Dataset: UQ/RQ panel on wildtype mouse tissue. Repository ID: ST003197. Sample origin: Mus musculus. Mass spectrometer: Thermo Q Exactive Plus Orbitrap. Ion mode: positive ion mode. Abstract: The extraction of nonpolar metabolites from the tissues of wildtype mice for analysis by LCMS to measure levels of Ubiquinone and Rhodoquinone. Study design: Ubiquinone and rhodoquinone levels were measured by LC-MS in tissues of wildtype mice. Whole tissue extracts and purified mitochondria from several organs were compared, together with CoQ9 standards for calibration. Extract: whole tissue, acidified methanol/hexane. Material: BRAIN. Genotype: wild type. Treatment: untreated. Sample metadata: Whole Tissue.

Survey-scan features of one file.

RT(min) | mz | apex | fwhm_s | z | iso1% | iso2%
1.62 | 780.038 | 2.1e4 | 1 | - | - | -
1.62 | 878.518 | 2.0e4 | 2 | - | - | -
1.62 | 742.540 | 2.4e4 | 2 | - | - | -
1.62 | 839.544 | 6.1e4 | 2 | - | - | -
1.62 | 882.507 | 3.2e4 | 1 | - | - | -
1.62 | 831.561 | 2.9e4 | 1 | - | - | -
1.62 | 892.495 | 2.5e4 | 8 | - | - | -
1.62 | 854.552 | 2.1e4 | 1 | - | - | -
1.63 | 684.175 | 3.5e4 | 6 | - | - | -
1.63 | 657.204 | 4.2e4 | 6 | - | - | -
1.63 | 803.577 | 3.6e4 | 2 | - | - | -
1.63 | 829.548 | 2.8e4 | 3 | - | - | -
1.64 | 833.608 | 2.8e4 | 1 | - | - | -
1.65 | 819.576 | 2.8e4 | 5 | - | - | -
1.65 | 857.605 | 3.3e4 | 1 | - | - | -
1.65 | 878.512 | 2.3e4 | 1 | - | - | -
1.65 | 839.518 | 6.3e4 | 2 | - | - | -
1.65 | 829.559 | 3.4e4 | 1 | - | - | -
1.65 | 874.474 | 3.3e4 | 4 | - | - | -
1.65 | 817.554 | 2.7e4 | 1 | - | - | -
1.65 | 866.485 | 2.5e4 | 1 | - | - | -
1.66 | 760.872 | 2.9e4 | 6 | - | - | -
1.66 | 876.533 | 3.9e4 | 6 | - | - | -
1.66 | 788.736 | 2.7e4 | 1 | - | - | -
1.66 | 831.557 | 2.8e4 | 3 | - | - | -
1.66 | 902.567 | 2.5e4 | 16 | - | - | -
1.66 | 789.026 | 2.1e4 | 5 | - | - | -
1.67 | 833.583 | 2.8e4 | 6 | - | - | -
1.67 | 854.563 | 2.3e4 | 2 | - | - | -
1.67 | 765.510 | 3.0e4 | 1 | - | - | -
1.67 | 853.509 | 2.6e4 | 12 | - | - | -
1.67 | 768.779 | 2.3e4 | 10 | - | - | -
1.67 | 684.186 | 2.7e4 | 5 | - | - | -
1.67 | 796.041 | 2.4e4 | 4 | - | - | -
1.68 | 805.557 | 4.1e4 | 10 | - | - | -
1.68 | 742.551 | 2.7e4 | 2 | - | - | -
1.68 | 792.035 | 2.0e4 | 2 | - | - | -
1.68 | 772.578 | 5.2e4 | 5 | - | - | -
1.68 | 877.512 | 2.5e4 | 3 | - | - | -
1.68 | 842.559 | 2.2e4 | 1 | - | - | -
1.68 | 908.518 | 2.1e4 | 7 | - | - | -
1.68 | 912.540 | 2.5e4 | 2 | - | - | -
1.68 | 892.503 | 2.2e4 | 2 | - | - | -
1.69 | 846.544 | 6.7e4 | 8 | 1 | 55 | -
1.69 | 910.547 | 5.0e4 | 16 | - | - | -
1.69 | 784.040 | 3.5e4 | 7 | - | - | -
1.69 | 788.047 | 3.3e4 | 7 | - | - | -
1.69 | 826.569 | 2.7e4 | 2 | - | - | -
1.69 | 890.467 | 2.0e4 | 1 | - | - | -
1.69 | 803.562 | 3.8e4 | 2 | - | - | -
1.69 | 883.521 | 2.6e4 | 17 | - | - | -
1.69 | 828.559 | 7.2e4 | 9 | 1 | 62 | -
1.69 | 780.044 | 3.0e4 | 9 | - | - | -
1.69 | 868.497 | 2.9e4 | 5 | - | - | -
1.69 | 853.500 | 2.6e4 | 1 | - | - | -
1.69 | 912.529 | 2.3e4 | 3 | 1 | 65 | -
1.69 | 876.527 | 3.5e4 | 1 | 1 | 65 | -
1.69 | 796.046 | 2.6e4 | 2 | 1 | 74 | -
1.69 | 878.544 | 2.1e4 | 3 | - | - | -
1.69 | 907.518 | 2.0e4 | 2 | - | - | -
1.70 | 819.584 | 2.9e4 | 17 | - | - | -
1.70 | 822.530 | 4.9e4 | 6 | 1 | 51 | -
1.70 | 776.050 | 3.2e4 | 3 | - | - | -
1.70 | 854.549 | 2.5e4 | 2 | - | - | -
1.70 | 861.516 | 6.1e4 | 13 | 1 | 87 | -
1.70 | 821.529 | 5.7e4 | 11 | - | - | -
1.70 | 839.643 | 3.2e4 | 3 | - | - | -
1.70 | 831.540 | 2.8e4 | 2 | - | - | -
1.70 | 911.545 | 3.3e4 | 14 | - | - | -
1.70 | 842.576 | 2.6e4 | 1 | - | - | -
1.70 | 772.050 | 2.5e4 | 4 | - | - | -
1.70 | 773.055 | 2.3e4 | 7 | - | - | -
1.71 | 830.556 | 5.1e4 | 14 | - | - | -
1.71 | 796.040 | 2.9e4 | 2 | - | - | -
1.71 | 864.528 | 2.7e4 | 15 | - | - | -
1.71 | 781.051 | 2.3e4 | 8 | - | - | -
1.71 | 882.505 | 4.2e4 | 11 | - | - | -
1.71 | 857.603 | 3.9e4 | 8 | - | - | -
1.71 | 912.551 | 2.5e4 | 9 | - | - | -
1.72 | 890.458 | 2.1e4 | 2 | - | - | -
1.72 | 863.528 | 3.0e4 | 8 | - | - | -
1.72 | 819.575 | 2.9e4 | 1 | - | - | -
1.72 | 866.509 | 2.1e4 | 2 | - | - | -
1.73 | 876.543 | 3.7e4 | 4 | - | - | -
1.73 | 822.534 | 4.9e4 | 3 | - | - | -
1.73 | 803.560 | 3.6e4 | 2 | - | - | -
1.73 | 848.553 | 2.8e4 | 8 | - | - | -
1.73 | 831.556 | 3.1e4 | 5 | - | - | -
1.73 | 874.492 | 2.5e4 | 1 | - | - | -
1.73 | 773.578 | 2.7e4 | 2 | - | - | -
1.73 | 803.570 | 3.8e4 | 6 | - | - | -
1.73 | 892.508 | 2.1e4 | 2 | - | - | -
1.74 | 788.736 | 2.6e4 | 1 | - | - | -
1.74 | 842.565 | 2.6e4 | 2 | - | - | -
1.74 | 749.520 | 4.0e4 | 5 | - | - | -
1.74 | 742.542 | 2.2e4 | 13 | - | - | -
1.74 | 764.501 | 2.0e4 | 1 | - | - | -
1.74 | 765.527 | 3.4e4 | 9 | - | - | -
1.75 | 816.534 | 5.4e4 | 14 | - | - | -
1.75 | 857.582 | 3.8e4 | 2 | - | - | -
